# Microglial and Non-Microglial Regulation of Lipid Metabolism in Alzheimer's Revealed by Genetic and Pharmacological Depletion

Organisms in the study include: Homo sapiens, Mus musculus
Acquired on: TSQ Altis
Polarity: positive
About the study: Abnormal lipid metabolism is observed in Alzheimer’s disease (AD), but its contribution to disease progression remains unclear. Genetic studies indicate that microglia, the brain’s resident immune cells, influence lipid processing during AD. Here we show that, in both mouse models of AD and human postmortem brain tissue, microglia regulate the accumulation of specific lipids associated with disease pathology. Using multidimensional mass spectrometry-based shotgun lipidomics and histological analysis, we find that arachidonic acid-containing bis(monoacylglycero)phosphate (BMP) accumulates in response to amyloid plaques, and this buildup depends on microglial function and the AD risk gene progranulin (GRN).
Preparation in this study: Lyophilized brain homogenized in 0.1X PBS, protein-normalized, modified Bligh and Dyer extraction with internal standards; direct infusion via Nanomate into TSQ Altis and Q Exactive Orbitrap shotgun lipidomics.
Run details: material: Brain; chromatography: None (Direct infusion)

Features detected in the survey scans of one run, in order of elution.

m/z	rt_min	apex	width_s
701.8	6.10	2.6e5	5
934.7	6.10	2.2e5	7
615.8	6.11	2.8e5	18
913.9	6.11	2.6e5	9
614.8	6.11	2.5e5	6
949.8	6.11	2.5e5	10
927.0	6.11	2.4e5	10
974.2	6.11	2.4e5	6
613.0	6.11	2.1e5	5
620.8	6.13	2.8e5	5
655.6	6.13	2.7e5	38
660.8	6.13	2.4e5	8
970.0	6.13	2.2e5	29
965.0	6.13	2.2e5	6
675.0	6.14	2.8e5	10
672.9	6.14	2.5e5	10
660.0	6.14	2.0e5	14
677.9	6.14	1.9e5	16
882.9	6.14	1.4e5	9
674.1	6.15	2.6e5	13
871.2	6.15	2.3e5	7
952.9	6.15	1.8e5	6
858.0	6.15	1.7e5	6
719.3	6.17	2.6e5	19
975.1	6.17	2.5e5	9
616.8	6.17	2.4e5	21
971.0	6.17	2.2e5	12
954.8	6.17	2.0e5	9
992.1	6.17	1.9e5	11
997.8	6.18	2.7e5	14
982.2	6.18	2.5e5	12
619.0	6.18	2.5e5	14
656.6	6.18	2.3e5	12
639.8	6.19	2.7e5	15
960.8	6.19	2.4e5	7
703.2	6.19	2.3e5	10
897.1	6.19	2.1e5	9
993.1	6.19	2.0e5	14
627.9	6.21	2.8e5	16
923.9	6.21	2.6e5	28
716.9	6.21	2.3e5	11
630.7	6.22	2.5e5	15
613.9	6.22	2.3e5	21
650.0	6.22	2.3e5	7
914.9	6.22	2.2e5	7
898.6	6.23	2.8e5	14
825.8	6.23	2.8e5	5
977.5	6.23	2.7e5	34
620.4	6.23	2.5e5	42
715.6	6.23	2.3e5	12
633.0	6.23	1.8e5	6
935.2	6.25	2.8e5	7
612.8	6.25	2.4e5	12
895.0	6.26	2.5e5	9
975.9	6.26	2.2e5	9
959.9	6.26	2.0e5	13
626.9	6.27	2.7e5	10
744.9	6.27	2.6e5	8
686.0	6.27	2.5e5	4
609.5	6.27	2.3e5	5
954.0	6.27	1.6e5	5
623.9	6.29	2.6e5	41
984.6	6.29	2.6e5	34
976.4	6.29	2.4e5	21
701.0	6.29	2.4e5	10
905.9	6.29	2.0e5	13
632.5	6.30	2.6e5	18
885.0	6.30	2.5e5	7
727.3	6.30	2.5e5	33
933.3	6.30	2.3e5	7
614.8	6.30	2.3e5	7
956.7	6.30	2.1e5	7
920.8	6.30	1.9e5	7
934.7	6.31	2.8e5	5
641.9	6.31	2.7e5	19
917.4	6.31	2.6e5	40
697.9	6.31	2.6e5	7
611.3	6.31	2.6e5	31
940.0	6.31	2.4e5	10
622.5	6.31	2.2e5	14
980.2	6.31	2.2e5	4
973.0	6.31	2.1e5	17
644.4	6.33	2.4e5	50
668.7	6.33	2.1e5	13
829.9	6.33	1.9e5	7
919.3	6.34	2.8e5	20
701.8	6.34	2.8e5	25
612.4	6.34	2.4e5	15
907.0	6.34	2.4e5	31
899.8	6.34	2.3e5	9
968.2	6.34	2.2e5	10
678.0	6.34	2.1e5	11
991.3	6.34	1.7e5	6
609.3	6.35	2.8e5	5
928.0	6.35	2.5e5	18
987.2	6.35	2.3e5	26
670.9	6.35	2.2e5	6
646.1	6.35	2.2e5	18
872.8	6.35	1.8e5	9
633.3	6.37	2.8e5	34
644.9	6.37	2.8e5	6
616.2	6.37	2.5e5	18
971.9	6.37	2.5e5	10
991.8	6.37	2.5e5	12
917.9	6.37	1.8e5	8
635.0	6.38	2.6e5	20
973.5	6.38	2.4e5	14
620.1	6.38	2.3e5	11
967.1	6.38	2.2e5	5
937.2	6.38	2.1e5	7
886.1	6.38	1.5e5	6
963.3	6.39	2.5e5	6
878.9	6.39	2.5e5	4
729.7	6.39	2.3e5	5
720.0	6.39	1.8e5	7
867.8	6.41	2.8e5	6
616.8	6.41	2.7e5	10
954.0	6.41	2.0e5	3
604.7	6.41	2.0e5	4
660.9	6.42	2.8e5	20
959.0	6.42	2.5e5	13
664.8	6.42	2.2e5	11
748.9	6.43	2.7e5	9
965.6	6.43	2.4e5	70
744.1	6.43	2.2e5	9
689.0	6.43	2.2e5	10
950.1	6.43	1.4e5	8
621.5	6.45	2.7e5	17
629.8	6.45	2.5e5	11
745.0	6.45	2.3e5	4
970.7	6.45	1.8e5	6
656.9	6.46	2.3e5	21
643.1	6.46	2.3e5	5
925.1	6.46	2.1e5	7
982.0	6.46	2.1e5	6
988.2	6.46	2.0e5	6
648.0	6.47	2.6e5	12
995.5	6.47	2.3e5	26
977.2	6.47	2.1e5	6
962.8	6.49	2.3e5	9
941.9	6.49	2.2e5	9
988.9	6.50	2.3e5	4
966.7	6.50	2.1e5	6
699.0	6.50	1.9e5	5
729.0	6.51	2.4e5	5
970.4	6.51	2.3e5	14
903.4	6.53	2.7e5	9
873.2	6.53	2.4e5	17
705.9	6.54	2.7e5	5
656.2	6.54	2.6e5	14
993.2	6.54	2.4e5	18
603.0	6.54	2.3e5	14
868.8	6.54	2.2e5	9
719.4	6.54	2.1e5	12
716.1	6.54	2.0e5	6
642.2	6.55	2.4e5	14
938.9	6.57	2.6e5	6
963.2	6.57	2.0e5	7
676.8	6.57	1.9e5	10
678.0	6.59	2.4e5	14
970.0	6.59	2.1e5	14
992.3	6.59	2.1e5	12
977.1	6.59	2.0e5	6
715.6	6.59	1.8e5	10
686.4	6.61	2.8e5	29
641.7	6.61	2.7e5	10
653.8	6.61	2.6e5	20
939.8	6.61	2.3e5	17
925.9	6.61	2.2e5	7
649.0	6.62	2.7e5	14
643.9	6.62	2.6e5	6
950.8	6.62	2.1e5	10
716.9	6.62	2.1e5	17
687.0	6.63	2.7e5	14
955.9	6.63	2.4e5	14
967.9	6.63	2.1e5	16
974.7	6.63	2.1e5	18
646.9	6.65	2.3e5	10
632.1	6.65	2.2e5	10
885.0	6.65	2.1e5	6
971.9	6.65	1.8e5	13
610.5	6.66	2.8e5	11
994.7	6.66	2.7e5	16
885.7	6.66	2.5e5	10
719.7	6.66	2.0e5	6
609.8	6.66	2.0e5	8
622.7	6.67	2.6e5	26
985.8	6.69	2.5e5	16
732.8	6.69	2.4e5	6
845.9	6.69	2.3e5	4
672.0	6.69	1.7e5	9
707.8	6.70	2.7e5	15
909.9	6.70	2.3e5	5
878.0	6.70	2.2e5	8
801.9	6.71	2.8e5	6
704.8	6.71	2.8e5	4
705.8	6.71	2.6e5	5
689.0	6.71	2.6e5	12
903.1	6.71	2.5e5	9
676.6	6.71	2.4e5	8
